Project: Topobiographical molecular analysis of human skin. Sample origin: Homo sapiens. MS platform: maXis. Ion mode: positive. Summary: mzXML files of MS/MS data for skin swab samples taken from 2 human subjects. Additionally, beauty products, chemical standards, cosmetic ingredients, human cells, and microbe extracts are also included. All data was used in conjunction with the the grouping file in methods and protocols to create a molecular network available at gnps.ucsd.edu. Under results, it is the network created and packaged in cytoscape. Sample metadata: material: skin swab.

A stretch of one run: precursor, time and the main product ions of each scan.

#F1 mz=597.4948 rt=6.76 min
  {415.2522, 999}
  {133.0859, 952}
  {221.1364, 750}
  {271.2601, 583}
  {227.2382, 532}
  {177.1127, 447}
  {265.1601, 330}
  {183.2121, 299}
  {178.1131, 206}
  {595.4253, 186}
  {309.1888, 167}
  {327.1982, 167}
  {594.4039, 163}
  {283.1843, 155}
  {315.2899, 152}
  {263.2315, 136}
  {272.2689, 136}
  {316.2902, 132}

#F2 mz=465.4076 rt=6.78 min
  {283.1753, 999}
  {133.0870, 497}
  {177.1144, 354}
  {195.1203, 132}
  {183.2073, 129}
  {284.1764, 118}
  {221.1379, 99}
  {271.2654, 94}
  {113.1328, 75}
  {227.2380, 75}
  {265.1665, 69}
  {272.2638, 69}
  {184.2143, 63}
  {377.3195, 55}
  {421.3528, 52}
  {178.1173, 49}
  {166.0883, 46}
  {199.1276, 46}

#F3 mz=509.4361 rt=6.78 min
  {327.2026, 999}
  {133.0861, 719}
  {177.1116, 385}
  {239.1473, 210}
  {183.2129, 201}
  {271.2648, 172}
  {221.1400, 162}
  {465.3771, 160}
  {315.2876, 155}
  {283.1751, 148}
  {328.2053, 119}
  {421.3540, 104}
  {228.2379, 92}
  {127.1457, 90}
  {359.3148, 80}
  {178.1169, 75}
  {181.1924, 70}
  {210.1189, 70}

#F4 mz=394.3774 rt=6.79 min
  {195.1236, 999}
  {377.3276, 734}
  {378.3295, 167}
  {133.0865, 148}
  {196.1257, 93}
  {177.1122, 74}

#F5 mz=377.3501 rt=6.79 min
  {195.1231, 999}
  {133.0863, 333}
  {177.1117, 230}
  {151.0972, 146}
  {196.1267, 97}
  {178.1144, 93}
  {197.1280, 79}
  {227.2380, 77}
  {113.1334, 59}
  {183.2086, 53}
  {127.1480, 47}
  {222.9820, 47}
  {368.7105, 47}
  {301.2513, 43}
  {145.1066, 41}
  {195.0580, 41}
  {249.1763, 41}
  {281.2303, 41}

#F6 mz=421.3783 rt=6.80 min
  {239.1487, 999}
  {133.0861, 530}
  {240.1512, 183}
  {177.1131, 144}
  {151.0963, 124}
  {89.0594, 105}
  {221.1412, 76}
  {195.1245, 73}
  {241.1526, 73}
  {127.1489, 63}
  {134.0895, 63}
  {183.2120, 60}
  {259.1505, 55}
  {273.0950, 52}
  {410.8969, 47}
  {111.1190, 41}
  {141.0046, 41}
  {318.2025, 41}

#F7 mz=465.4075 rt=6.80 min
  {283.1754, 999}
  {133.0864, 527}
  {177.1131, 303}
  {239.1532, 207}
  {284.1816, 140}
  {195.1208, 136}
  {183.2090, 121}
  {271.2637, 108}
  {127.1484, 100}
  {125.1316, 83}
  {221.1364, 70}
  {315.2913, 68}
  {435.3398, 64}
  {418.3391, 63}
  {188.1015, 59}
  {399.3254, 57}
  {196.1242, 55}
  {265.1653, 55}

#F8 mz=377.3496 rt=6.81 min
  {195.1222, 999}
  {133.0844, 316}
  {177.1121, 75}
  {151.0950, 71}
  {183.2082, 66}
  {375.2962, 65}
  {196.1261, 62}
  {107.0717, 48}
  {178.1135, 48}
  {127.1491, 43}
  {113.1300, 41}

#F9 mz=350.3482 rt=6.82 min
  {151.0967, 999}
  {333.2992, 433}
  {133.0863, 124}
  {152.1000, 91}
  {334.3024, 84}
  {183.2129, 64}
  {134.0902, 47}
  {127.1479, 40}

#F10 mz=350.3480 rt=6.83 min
  {151.0965, 999}
  {333.2993, 337}
  {133.0853, 134}
  {183.2073, 90}
  {334.3020, 73}
  {152.1024, 71}
  {127.1445, 57}
  {107.0694, 52}

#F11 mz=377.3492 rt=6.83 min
  {195.1234, 999}
  {133.0861, 305}
  {196.1266, 228}
  {177.1109, 224}
  {113.1306, 110}
  {141.1638, 92}
  {107.0704, 77}
  {323.1621, 64}
  {135.0925, 55}
  {227.2357, 53}
  {183.2034, 50}
  {267.1654, 50}
  {271.1546, 50}
  {311.2541, 50}
  {350.0699, 50}
  {109.1006, 48}
  {131.0879, 48}
  {245.0646, 48}

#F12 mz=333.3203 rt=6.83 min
  {149.0596, 999}
  {151.0985, 448}
  {105.0336, 252}
  {127.1473, 144}
  {150.0622, 106}
  {133.0868, 90}
  {183.2280, 76}
  {313.1265, 76}
  {232.1715, 71}
  {135.1087, 65}
  {301.1719, 65}
  {106.0426, 62}
  {107.0698, 62}
  {123.1137, 60}
  {269.2363, 60}
  {227.2477, 57}
  {129.0539, 54}
  {199.1472, 54}

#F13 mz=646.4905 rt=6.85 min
  {466.3892, 999}
  {467.3906, 423}
  {337.1062, 253}
  {628.4456, 250}
  {138.0934, 203}
  {629.4427, 198}
  {630.4393, 128}
  {484.4037, 118}
  {485.4072, 115}
  {365.1381, 100}
  {448.3805, 80}
  {418.3630, 75}
  {197.0179, 70}
  {643.5222, 70}
  {289.1491, 68}
  {373.2101, 65}
  {95.0674, 63}
  {105.0703, 63}

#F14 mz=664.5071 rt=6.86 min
  {365.1339, 999}
  {325.1935, 978}
  {661.5164, 489}
  {99.0434, 427}
  {660.5032, 385}
  {209.1517, 375}
  {343.1593, 364}
  {366.1448, 343}
  {278.1763, 291}
  {439.3676, 291}
  {281.2421, 271}
  {409.3469, 271}
  {661.4387, 271}
  {179.1176, 260}
  {275.1900, 260}
  {291.1913, 260}
  {205.0374, 250}
  {398.1334, 250}

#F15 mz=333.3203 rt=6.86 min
  {149.0602, 999}
  {105.0326, 191}
  {150.0652, 154}
  {133.0871, 116}
  {151.0953, 66}
  {107.0729, 61}
  {135.1157, 61}
  {297.7006, 61}
  {307.0871, 54}
  {267.0063, 52}
  {109.1027, 50}
  {152.0982, 50}
  {295.2529, 50}
  {331.2323, 50}
  {135.0464, 47}
  {279.6938, 47}
  {331.3083, 47}
  {274.8010, 45}

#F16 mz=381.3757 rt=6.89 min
  {147.1178, 999}
  {173.1328, 939}
  {107.0833, 879}
  {133.1020, 839}
  {91.0534, 819}
  {145.1018, 780}
  {161.1335, 740}
  {233.2230, 740}
  {119.0826, 700}
  {261.2601, 660}
  {139.1514, 579}
  {266.1784, 500}
  {303.0450, 500}
  {171.1119, 480}
  {195.1244, 480}
  {302.1526, 480}
  {312.1422, 480}
  {365.3045, 480}

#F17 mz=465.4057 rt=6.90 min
  {283.1747, 999}
  {133.0869, 469}
  {177.1125, 298}
  {284.1776, 168}
  {183.2109, 79}
  {134.0919, 67}
  {265.1615, 61}
  {151.0952, 58}
  {239.1502, 57}
  {271.2617, 57}
  {221.1431, 52}
  {178.1147, 51}
  {227.2357, 50}
  {127.1449, 47}
  {315.2907, 46}
  {195.1196, 45}
  {240.1578, 43}

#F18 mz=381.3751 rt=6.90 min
  {159.1185, 999}
  {145.1036, 708}
  {107.0858, 518}
  {288.2773, 455}
  {213.1586, 443}
  {199.1438, 379}
  {261.2583, 379}
  {243.2085, 354}
  {93.0670, 341}
  {147.1211, 341}
  {248.0069, 329}
  {123.1182, 316}
  {168.1108, 303}
  {362.3114, 303}
  {105.0693, 291}
  {146.1045, 291}
  {187.1455, 291}
  {196.1240, 291}

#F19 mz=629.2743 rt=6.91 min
  {337.1139, 999}
  {326.2023, 948}
  {105.0319, 922}
  {93.0677, 820}
  {261.1098, 794}
  {325.1994, 794}
  {163.0712, 768}
  {305.1840, 743}
  {627.4258, 743}
  {371.1347, 717}
  {110.0996, 692}
  {312.2596, 666}
  {319.1678, 641}
  {405.1898, 641}
  {119.0858, 615}
  {450.7885, 589}
  {453.2656, 589}
  {469.3985, 589}

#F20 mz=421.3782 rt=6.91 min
  {239.1482, 999}
  {133.0856, 522}
  {177.1113, 229}
  {240.1528, 220}
  {271.2658, 111}
  {171.1359, 84}
  {178.1210, 71}
  {377.3255, 67}
  {419.3113, 62}
  {151.0956, 60}
  {252.1666, 60}
  {233.2207, 58}
  {316.2865, 58}
  {195.1236, 55}
  {222.1484, 53}
  {230.1581, 53}
  {175.1457, 51}
  {221.1415, 51}

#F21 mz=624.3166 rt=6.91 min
  {163.0754, 999}
  {105.0340, 262}
  {164.0799, 210}
  {337.1049, 195}
  {369.1267, 189}
  {221.1176, 169}
  {427.1752, 118}
  {311.2551, 77}
  {338.1120, 77}
  {106.0385, 75}
  {111.0823, 63}
  {177.1114, 63}
  {319.1962, 61}
  {332.1713, 61}
  {137.1383, 55}
  {255.2320, 55}
  {165.0827, 53}
  {620.4467, 53}

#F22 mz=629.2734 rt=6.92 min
  {325.1998, 999}
  {261.1061, 879}
  {105.0345, 719}
  {337.1004, 659}
  {610.4777, 639}
  {443.3436, 559}
  {267.2173, 539}
  {145.0993, 519}
  {381.2106, 500}
  {607.4283, 500}
  {198.2055, 479}
  {341.1988, 479}
  {349.1738, 479}
  {411.3643, 479}
  {431.3897, 479}
  {626.4031, 479}
  {421.3481, 459}
  {103.0361, 440}

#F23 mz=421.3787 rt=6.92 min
  {239.1489, 999}
  {133.0862, 564}
  {240.1525, 331}
  {177.1130, 235}
  {151.0960, 142}
  {113.1323, 77}
  {183.2109, 73}
  {294.1264, 67}
  {226.0742, 65}
  {185.1328, 58}
  {125.1338, 56}
  {147.1180, 56}
  {178.1232, 54}
  {217.1979, 54}
  {135.1017, 52}
  {334.2931, 52}
  {111.1201, 47}
  {241.0831, 47}

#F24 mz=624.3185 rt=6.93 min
  {163.0747, 999}
  {105.0330, 207}
  {221.1204, 146}
  {337.1058, 128}
  {369.1328, 112}
  {164.0786, 99}
  {427.1857, 88}
  {427.3552, 81}
  {409.3499, 70}
  {325.2004, 65}
  {621.4390, 63}
  {428.1729, 56}
  {296.6859, 54}
  {445.3683, 54}
  {622.4333, 54}
  {159.1116, 52}
  {245.1534, 49}
  {446.3727, 49}

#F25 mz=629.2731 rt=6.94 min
  {261.1095, 999}
  {445.3647, 769}
  {429.1771, 753}
  {428.3649, 737}
  {164.0815, 720}
  {257.2427, 655}
  {256.2351, 639}
  {221.1168, 606}
  {255.2325, 606}
  {295.1914, 589}
  {325.1976, 589}
  {337.1077, 573}
  {427.3621, 573}
  {163.1471, 540}
  {163.0764, 491}
  {195.0998, 442}
  {338.1015, 442}
  {311.2612, 409}

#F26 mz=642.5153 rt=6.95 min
  {255.2325, 999}
  {625.4519, 203}
  {256.2350, 190}
  {133.0825, 130}
  {338.1079, 124}
  {365.1358, 104}
  {626.4603, 91}
  {265.1560, 86}
  {639.4105, 69}
  {463.3751, 66}
  {254.1186, 62}
  {239.1301, 60}
  {313.2145, 60}
  {463.2421, 60}
  {382.2287, 57}
  {111.1222, 55}
  {181.1001, 55}
  {135.0464, 53}

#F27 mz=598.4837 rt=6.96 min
  {255.2339, 999}
  {581.4266, 606}
  {256.2359, 317}
  {582.4394, 182}
  {596.4380, 132}
  {545.3765, 119}
  {583.4145, 110}
  {133.0846, 104}
  {316.2987, 85}
  {489.7793, 85}
  {267.1396, 82}
  {299.2705, 82}
  {431.3311, 82}
  {177.1106, 79}
  {209.0540, 79}
  {369.1576, 79}
  {371.2284, 79}
  {458.1683, 79}

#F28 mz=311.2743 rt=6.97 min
  {309.2413, 999}
  {229.2137, 913}
  {135.0457, 799}
  {303.2425, 742}
  {109.1069, 685}
  {293.2102, 685}
  {125.0917, 656}
  {127.1100, 656}
  {95.0868, 628}
  {294.2517, 628}
  {111.1202, 599}
  {149.0562, 599}
  {275.2330, 599}
  {139.1130, 571}
  {209.0627, 571}
  {249.0416, 571}
  {275.2726, 571}
  {294.2272, 571}

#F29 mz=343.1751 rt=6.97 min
  {163.0753, 999}
  {105.0340, 598}
  {164.0795, 120}
  {195.1082, 58}
  {113.0736, 54}
  {128.9772, 54}
  {155.9849, 54}
  {324.3322, 54}
  {341.0634, 54}
  {123.0485, 51}
  {187.0941, 51}
  {233.2180, 51}
  {145.0636, 49}
  {153.1301, 49}
  {321.1568, 49}
  {162.9847, 47}
  {240.0842, 47}
  {291.2695, 47}

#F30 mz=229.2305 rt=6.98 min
  {103.0767, 999}
  {117.0915, 854}
  {97.0997, 611}
  {95.0844, 572}
  {101.0619, 475}
  {121.1023, 437}
  {191.1769, 427}
  {209.1904, 398}
  {159.1403, 388}
  {131.1081, 349}
  {167.1432, 339}
  {153.1260, 310}
  {101.0260, 291}
  {129.0879, 233}
  {109.0988, 223}
  {135.1187, 223}
  {139.1151, 223}
  {173.1531, 223}

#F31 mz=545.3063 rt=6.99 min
  {142.9365, 999}
  {442.3165, 488}
  {484.3546, 444}
  {525.3831, 411}
  {239.0836, 366}
  {319.1895, 366}
  {378.2793, 366}
  {441.3136, 355}
  {543.3590, 322}
  {147.1255, 300}
  {421.2907, 300}
  {209.1374, 289}
  {237.1604, 289}
  {243.1241, 289}
  {329.1984, 289}
  {121.1029, 278}
  {478.3259, 278}
  {512.3799, 278}

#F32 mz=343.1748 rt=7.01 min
  {163.0755, 999}
  {105.0337, 490}
  {164.0818, 127}
  {323.2569, 74}
  {201.1501, 70}
  {288.0988, 54}
  {191.1763, 52}
  {285.1904, 50}
  {341.2530, 48}
  {106.0438, 46}
  {109.1037, 46}
  {137.8869, 46}
  {302.0077, 46}
  {341.2278, 46}
  {161.1345, 44}
  {229.0666, 44}
  {273.2575, 44}
  {93.0659, 42}

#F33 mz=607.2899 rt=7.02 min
  {163.0760, 999}
  {105.0337, 166}
  {221.1175, 160}
  {164.0790, 156}
  {365.1340, 75}
  {106.0358, 68}
  {445.3687, 64}
  {165.0815, 47}
  {222.1219, 44}
  {207.0647, 40}

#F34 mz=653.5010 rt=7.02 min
  {337.1042, 999}
  {338.1083, 358}
  {365.1379, 201}
  {366.1372, 98}
  {133.0869, 92}
  {651.4192, 82}
  {644.9436, 76}
  {575.4144, 70}
  {645.9404, 68}
  {651.4664, 68}
  {307.2056, 66}
  {339.2166, 60}
  {388.2604, 60}
  {183.1043, 54}
  {645.4518, 54}
  {649.2291, 54}
  {214.0858, 52}
  {642.2771, 52}

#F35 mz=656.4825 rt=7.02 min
  {653.4594, 999}
  {653.9700, 763}
  {654.4651, 464}
  {133.0859, 212}
  {654.9670, 160}
  {365.1416, 147}
  {366.1431, 100}
  {377.2246, 100}
  {647.9098, 100}
  {645.4484, 89}
  {337.1125, 81}
  {161.1211, 73}
  {649.4166, 73}
  {188.1016, 71}
  {239.1916, 68}
  {307.1289, 68}
  {102.0677, 66}
  {339.7134, 66}

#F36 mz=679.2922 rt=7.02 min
  {365.1356, 999}
  {337.1042, 542}
  {366.1360, 288}
  {338.1040, 136}
  {677.4291, 79}
  {631.3746, 42}

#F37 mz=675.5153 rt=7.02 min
  {365.1346, 999}
  {337.1028, 502}
  {366.1389, 275}
  {163.0710, 75}
  {365.1891, 69}
  {283.2596, 67}
  {355.2787, 64}
  {497.3513, 55}
  {338.1078, 50}
  {510.7946, 50}
  {673.4199, 50}
  {164.0767, 46}
  {227.1280, 46}
  {347.2486, 46}
  {518.7020, 46}
  {259.2078, 44}
  {629.8518, 44}
  {117.0574, 43}

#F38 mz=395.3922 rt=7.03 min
  {195.1228, 999}
  {377.3252, 976}
  {378.3286, 240}
  {133.0865, 197}
  {196.1271, 174}
  {159.1183, 170}
  {145.1019, 153}
  {177.1126, 126}
  {147.1142, 125}
  {275.2710, 106}
  {157.1010, 76}
  {151.0949, 72}
  {213.1616, 72}
  {227.1810, 69}
  {255.2073, 67}
  {187.1497, 62}
  {241.1948, 61}
  {289.2872, 60}

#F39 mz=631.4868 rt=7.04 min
  {629.2365, 999}
  {261.1099, 231}
  {409.1252, 166}
  {410.1273, 96}
  {507.1994, 73}
  {337.1048, 52}
  {133.0858, 50}

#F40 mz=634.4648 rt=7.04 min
  {631.9490, 999}
  {631.4504, 768}
  {632.4494, 511}
  {631.2523, 350}
  {337.1021, 200}
  {177.1130, 158}
  {411.1308, 143}
  {333.1938, 130}
  {623.4434, 106}
  {622.9344, 101}
  {133.0850, 99}
  {289.1660, 96}
  {632.9526, 91}
  {265.1726, 88}
  {421.2367, 88}
  {443.3555, 80}
  {632.2447, 78}
  {221.1333, 75}

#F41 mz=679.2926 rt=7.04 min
  {365.1360, 999}
  {337.1034, 588}
  {366.1371, 243}
  {677.4321, 95}
  {338.1032, 92}
  {367.1455, 90}
  {227.1241, 68}
  {339.1136, 61}
  {677.3392, 58}
  {369.2415, 47}
  {490.3732, 47}
  {135.1180, 45}
  {211.0884, 44}
  {133.0886, 42}
  {395.2239, 40}

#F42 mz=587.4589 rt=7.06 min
  {579.4150, 999}
  {578.9129, 942}
  {102.0673, 756}
  {133.0844, 678}
  {581.3904, 507}
  {137.0965, 343}
  {124.0761, 328}
  {580.4148, 321}
  {581.8889, 314}
  {289.1534, 307}
  {583.3889, 257}
  {585.4060, 221}
  {581.4409, 207}
  {584.4535, 207}
  {475.1106, 193}
  {177.1118, 186}
  {195.1775, 178}
  {569.3107, 178}

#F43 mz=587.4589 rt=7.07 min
  {578.9105, 999}
  {579.4069, 817}
  {133.0877, 610}
  {177.1127, 555}
  {581.8934, 492}
  {102.0657, 404}
  {509.4013, 365}
  {584.4664, 349}
  {199.0912, 293}
  {289.1610, 262}
  {377.2109, 254}
  {584.3095, 254}
  {585.4832, 254}
  {582.4168, 230}
  {327.2065, 222}
  {585.3594, 222}
  {347.1486, 214}
  {367.1319, 214}

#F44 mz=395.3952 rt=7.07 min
  {195.1210, 999}
  {377.3257, 487}
  {147.1138, 396}
  {145.1020, 363}
  {196.1231, 363}
  {133.0995, 357}
  {159.1159, 324}
  {111.1188, 311}
  {115.0505, 285}
  {91.0618, 272}
  {275.2746, 260}
  {331.1672, 227}
  {199.1456, 221}
  {185.1291, 208}
  {297.2537, 208}
  {309.3000, 195}
  {378.3268, 188}
  {111.0447, 175}

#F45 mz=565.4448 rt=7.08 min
  {556.8976, 999}
  {557.3961, 739}
  {133.0862, 520}
  {559.3749, 309}
  {559.8736, 284}
  {557.8947, 203}
  {199.1249, 191}
  {177.1106, 171}
  {333.1851, 171}
  {413.2849, 158}
  {458.7797, 154}
  {327.7641, 150}
  {210.1132, 130}
  {311.2623, 130}
  {325.2148, 126}
  {459.2948, 126}
  {253.2573, 118}
  {525.2765, 118}

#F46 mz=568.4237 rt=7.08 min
  {565.9132, 999}
  {565.4103, 978}
  {566.4136, 707}
  {556.8959, 447}
  {557.3979, 353}
  {559.3745, 334}
  {566.9085, 298}
  {133.0874, 239}
  {557.8958, 201}
  {333.1901, 170}
  {329.3029, 134}
  {144.0763, 105}
  {134.0923, 90}
  {559.8806, 90}
  {458.7897, 84}
  {175.0973, 82}
  {177.1102, 76}
  {566.7072, 69}

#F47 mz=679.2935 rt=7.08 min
  {365.1363, 999}
  {337.1056, 378}
  {366.1377, 245}
  {677.3481, 164}
  {338.1066, 162}
  {367.1397, 78}
  {677.4749, 59}
  {145.0995, 51}
  {677.4103, 40}

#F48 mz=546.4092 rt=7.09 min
  {543.9008, 999}
  {543.3962, 784}
  {544.4007, 605}
  {534.8821, 542}
  {535.3860, 484}
  {537.3646, 228}
  {133.0859, 175}
  {537.8670, 144}
  {535.8832, 130}
  {349.7823, 91}
  {378.2241, 73}
  {439.2499, 73}
  {446.3005, 69}
  {536.3890, 68}
  {285.2755, 66}
  {289.1569, 66}
  {337.1038, 64}
  {544.9030, 64}

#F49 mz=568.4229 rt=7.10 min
  {565.4083, 999}
  {565.9119, 923}
  {566.4128, 626}
  {557.3971, 613}
  {556.8954, 461}
  {559.3859, 322}
  {557.8972, 303}
  {133.0857, 253}
  {166.0961, 183}
  {511.1949, 171}
  {109.1049, 164}
  {167.1072, 164}
  {313.2218, 164}
  {341.2507, 164}
  {548.4015, 164}
  {414.1966, 158}
  {541.6548, 158}
  {553.2772, 158}

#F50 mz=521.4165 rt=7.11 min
  {512.8727, 999}
  {513.3715, 887}
  {515.3489, 481}
  {513.8729, 387}
  {133.0861, 247}
  {515.8494, 199}
  {102.0670, 98}
  {414.7611, 93}
  {406.2536, 88}
  {243.1503, 87}
  {415.2615, 83}
  {519.3259, 69}
  {289.1574, 68}
  {516.3556, 66}
  {285.2788, 62}
  {372.2880, 59}
  {177.1096, 58}
  {377.2171, 58}

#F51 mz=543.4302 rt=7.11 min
  {534.8845, 999}
  {537.3606, 781}
  {535.3893, 547}
  {133.0842, 424}
  {525.3767, 380}
  {538.3599, 296}
  {537.8651, 240}
  {286.2827, 223}
  {337.1067, 223}
  {436.7735, 223}
  {374.2596, 201}
  {177.1125, 195}
  {534.9476, 190}
  {535.8927, 179}
  {397.3009, 162}
  {175.1433, 156}
  {507.3600, 156}
  {541.4417, 156}

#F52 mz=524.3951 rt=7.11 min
  {521.3860, 999}
  {521.8853, 857}
  {513.3722, 552}
  {512.8713, 463}
  {515.3505, 460}
  {522.3867, 329}
  {513.8767, 191}
  {133.0850, 189}
  {514.3782, 189}
  {177.1112, 143}
  {516.3491, 110}
  {522.8935, 110}
  {515.8530, 105}
  {289.1613, 93}
  {417.2355, 89}
  {285.2785, 78}
  {117.0918, 71}
  {350.2766, 69}

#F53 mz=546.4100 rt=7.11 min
  {543.3984, 999}
  {543.9003, 591}
  {544.3986, 518}
  {534.8840, 331}
  {337.1057, 274}
  {133.0838, 230}
  {338.1015, 187}
  {102.0689, 173}
  {537.8705, 173}
  {221.1411, 168}
  {538.3651, 163}
  {535.8815, 144}
  {119.0860, 134}
  {371.2655, 134}
  {377.2114, 134}
  {544.9021, 134}
  {220.1411, 130}
  {543.5428, 130}

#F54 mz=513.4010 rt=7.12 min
  {504.3547, 999}
  {133.0854, 886}
  {177.1109, 834}
  {414.7590, 633}
  {199.1306, 594}
  {471.3191, 531}
  {417.2444, 493}
  {245.0852, 468}
  {406.2513, 455}
  {330.2477, 417}
  {415.2701, 405}
  {504.8583, 405}
  {511.3452, 405}
  {339.2483, 392}
  {491.3690, 392}
  {511.3925, 392}
  {505.3658, 379}
  {435.2641, 367}

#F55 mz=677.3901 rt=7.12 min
  {365.1361, 999}
  {337.1043, 324}
  {366.1396, 199}
  {338.1075, 106}
  {557.4042, 90}
  {597.4616, 56}
  {598.4506, 47}
  {675.4327, 46}
  {367.1378, 45}

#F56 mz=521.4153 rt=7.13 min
  {512.8735, 999}
  {513.3695, 741}
  {515.3466, 458}
  {513.8752, 285}
  {133.0849, 161}
  {177.1125, 161}
  {305.1531, 116}
  {515.8593, 116}
  {285.2821, 113}
  {459.2882, 113}
  {437.2282, 104}
  {519.3701, 104}
  {469.8471, 95}
  {517.3853, 89}
  {199.1221, 86}
  {287.1815, 86}
  {435.3677, 86}
  {504.3331, 86}

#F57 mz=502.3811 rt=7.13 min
  {499.8701, 999}
  {493.3359, 985}
  {499.3732, 941}
  {491.3571, 897}
  {490.8589, 869}
  {493.8396, 672}
  {491.8615, 375}
  {500.3742, 356}
  {494.3382, 251}
  {492.3594, 226}
  {133.0850, 207}
  {395.2231, 203}
  {177.1125, 197}
  {329.3013, 170}
  {333.1906, 161}
  {500.8744, 155}
  {221.1389, 149}
  {482.8496, 134}

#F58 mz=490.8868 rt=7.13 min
  {384.2366, 999}
  {133.0874, 869}
  {392.7440, 749}
  {199.1238, 619}
  {393.2459, 576}
  {221.1419, 565}
  {473.3553, 511}
  {177.1113, 467}
  {254.1408, 369}
  {395.2259, 348}
  {279.0625, 337}
  {124.0797, 326}
  {121.1013, 315}
  {188.1001, 304}
  {411.3124, 304}
  {125.1361, 293}
  {127.1130, 293}
  {459.2899, 293}

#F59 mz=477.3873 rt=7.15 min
  {468.8450, 999}
  {469.3453, 475}
  {471.3218, 370}
  {471.8229, 230}
  {469.8493, 142}
  {373.2111, 103}
  {133.0861, 95}
  {370.7352, 80}
  {362.2243, 68}
  {371.2324, 63}
  {177.1137, 57}
  {472.3217, 55}
  {327.7676, 49}
  {470.3476, 48}

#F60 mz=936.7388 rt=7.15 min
  {919.6512, 999}
  {133.0847, 792}
  {920.6671, 741}
  {921.6633, 620}
  {361.6629, 482}
  {839.5738, 482}
  {682.0714, 465}
  {149.1363, 448}
  {394.1999, 448}
  {475.0978, 448}
  {934.5808, 448}
  {285.2799, 431}
  {333.1929, 431}
  {495.3832, 431}
  {824.9551, 431}
  {221.1323, 413}
  {302.3048, 413}
  {571.3931, 413}

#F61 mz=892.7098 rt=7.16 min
  {875.6382, 999}
  {133.0844, 701}
  {795.5407, 421}
  {876.6283, 421}
  {177.1111, 368}
  {221.1375, 368}
  {117.0903, 304}
  {395.3621, 251}
  {353.2087, 240}
  {890.5706, 228}
  {889.5496, 210}
  {529.3326, 193}
  {796.5446, 193}
  {265.1631, 187}
  {227.1311, 181}
  {877.6346, 175}
  {655.5082, 164}
  {125.1339, 158}

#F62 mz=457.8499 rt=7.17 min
  {449.3100, 999}
  {449.8101, 494}
  {447.3341, 462}
  {446.8318, 440}
  {447.8334, 293}
  {351.2009, 254}
  {455.3447, 217}
  {455.8440, 213}
  {456.3470, 144}
  {450.3172, 140}
  {450.8159, 140}
  {133.0875, 134}
  {340.2084, 124}
  {351.7084, 124}
  {177.1138, 104}
  {377.2198, 92}
  {349.2213, 89}
  {455.1904, 89}

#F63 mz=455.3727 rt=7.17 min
  {446.8329, 999}
  {449.3096, 693}
  {447.3323, 674}
  {449.8097, 355}
  {450.3102, 247}
  {447.8368, 234}
  {133.0838, 157}
  {438.3226, 112}
  {340.2086, 104}
  {348.7259, 94}
  {330.2356, 88}
  {351.2010, 78}
  {285.2846, 66}
  {325.2877, 65}
  {351.7035, 63}
  {448.3338, 59}
  {97.1001, 55}
  {265.1658, 54}

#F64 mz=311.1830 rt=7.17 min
  {135.0427, 999}
  {161.0967, 974}
  {309.1248, 389}
  {105.0711, 381}
  {177.0567, 381}
  {118.0807, 296}
  {107.0874, 237}
  {153.0243, 237}
  {115.0548, 220}
  {121.1080, 212}
  {149.1388, 212}
  {151.1462, 212}
  {162.0647, 212}
  {106.0764, 203}
  {139.0755, 203}
  {295.1985, 195}
  {300.6824, 195}
  {99.0474, 186}

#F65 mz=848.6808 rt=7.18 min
  {831.6012, 999}
  {832.6097, 402}
  {285.2775, 360}
  {329.3079, 266}
  {833.6189, 253}
  {133.0868, 206}
  {177.1117, 184}
  {221.1373, 149}
  {397.2464, 129}
  {241.2503, 122}
  {265.1650, 114}
  {353.2146, 112}
  {309.1865, 109}
  {286.2793, 82}
  {371.2247, 82}
  {330.3117, 80}
  {505.4059, 77}
  {797.5709, 72}

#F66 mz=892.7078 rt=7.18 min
  {875.6453, 999}
  {876.6369, 959}
  {890.5568, 815}
  {329.3107, 795}
  {889.5339, 673}
  {679.4185, 571}
  {795.5475, 551}
  {183.0103, 530}
  {217.1221, 530}
  {296.1524, 530}
  {398.9594, 510}
  {121.1036, 489}
  {189.1148, 469}
  {249.0354, 469}
  {267.1853, 469}
  {276.1476, 469}
  {170.0112, 448}
  {182.0889, 448}

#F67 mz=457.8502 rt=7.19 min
  {449.3075, 999}
  {449.8117, 798}
  {446.8340, 553}
  {447.3344, 436}
  {340.7094, 261}
  {455.3476, 208}
  {351.7008, 194}
  {447.8347, 194}
  {144.0740, 171}
  {442.3319, 148}
  {450.3246, 148}
  {177.1154, 131}
  {421.1898, 131}
  {141.1111, 127}
  {455.8528, 127}
  {325.2910, 117}
  {439.3586, 114}
  {362.7265, 111}

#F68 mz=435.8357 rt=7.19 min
  {427.2985, 999}
  {424.8159, 390}
  {427.7978, 384}
  {425.3210, 365}
  {329.1860, 324}
  {329.6883, 136}
  {417.3377, 114}
  {425.8183, 114}
  {177.1117, 103}
  {354.1463, 99}
  {318.1950, 97}
  {399.3264, 97}
  {327.2032, 95}
  {428.8157, 91}
  {433.8399, 85}
  {433.3252, 76}
  {210.1162, 70}
  {166.0962, 68}

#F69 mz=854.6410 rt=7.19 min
  {850.6354, 999}
  {851.6448, 455}
  {449.3005, 200}
  {159.1194, 140}
  {307.2672, 140}
  {326.8400, 140}
  {207.1526, 135}
  {349.1151, 135}
  {413.3919, 135}
  {468.3403, 130}
  {852.6371, 130}
  {117.0919, 125}
  {133.0829, 125}
  {287.0942, 125}
  {191.1160, 120}
  {208.9823, 120}
  {708.8372, 120}
  {823.5916, 120}

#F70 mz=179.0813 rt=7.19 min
  {161.0606, 999}
  {118.0400, 166}
  {133.0650, 144}
  {162.0617, 83}
  {105.0623, 75}
  {126.9733, 75}
  {167.1047, 67}
  {91.0572, 64}
  {105.0460, 64}
  {132.0550, 64}
  {89.0361, 61}
  {104.0600, 61}
  {153.9357, 59}
  {133.0829, 56}
  {119.0882, 53}
  {135.0442, 51}

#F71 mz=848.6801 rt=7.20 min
  {832.6008, 999}
  {831.6024, 832}
  {427.2149, 290}
  {221.1362, 251}
  {113.0948, 245}
  {309.1950, 238}
  {177.1122, 226}
  {265.1659, 226}
  {353.2674, 219}
  {353.2192, 206}
  {607.4659, 200}
  {531.7564, 193}
  {845.5309, 193}
  {118.0965, 174}
  {437.2034, 174}
  {501.7538, 174}
  {596.0437, 174}
  {131.0652, 168}

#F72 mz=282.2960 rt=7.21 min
  {265.2537, 999}
  {247.2414, 875}
  {121.1024, 351}
  {111.1160, 309}
  {163.1480, 297}
  {114.0906, 293}
  {100.0777, 285}
  {111.0787, 285}
  {128.1082, 274}
  {135.1157, 251}
  {165.1675, 251}
  {125.0951, 235}
  {266.2535, 231}
  {240.2618, 216}
  {149.1315, 212}
  {177.1631, 208}
  {142.1226, 201}
  {125.1325, 197}

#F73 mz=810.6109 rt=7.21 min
  {806.6113, 999}
  {807.6113, 660}
  {789.5834, 583}
  {480.3509, 345}
  {790.5904, 321}
  {808.6172, 279}
  {481.3357, 208}
  {483.3409, 196}
  {485.3640, 196}
  {807.7124, 196}
  {263.2350, 166}
  {109.1028, 160}
  {287.2894, 160}
  {808.5683, 160}
  {307.2638, 155}
  {163.0812, 149}
  {279.2652, 149}
  {511.3656, 149}

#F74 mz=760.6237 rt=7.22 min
  {743.5510, 999}
  {744.5544, 502}
  {133.0860, 218}
  {177.1117, 193}
  {221.1368, 190}
  {285.2775, 141}
  {745.5518, 133}
  {547.3347, 124}
  {427.2045, 107}
  {329.3043, 105}
  {241.2564, 90}
  {265.1677, 90}
  {353.2191, 77}
  {397.2383, 77}
  {127.1488, 69}
  {219.1246, 68}
  {286.2786, 68}
  {117.0925, 64}
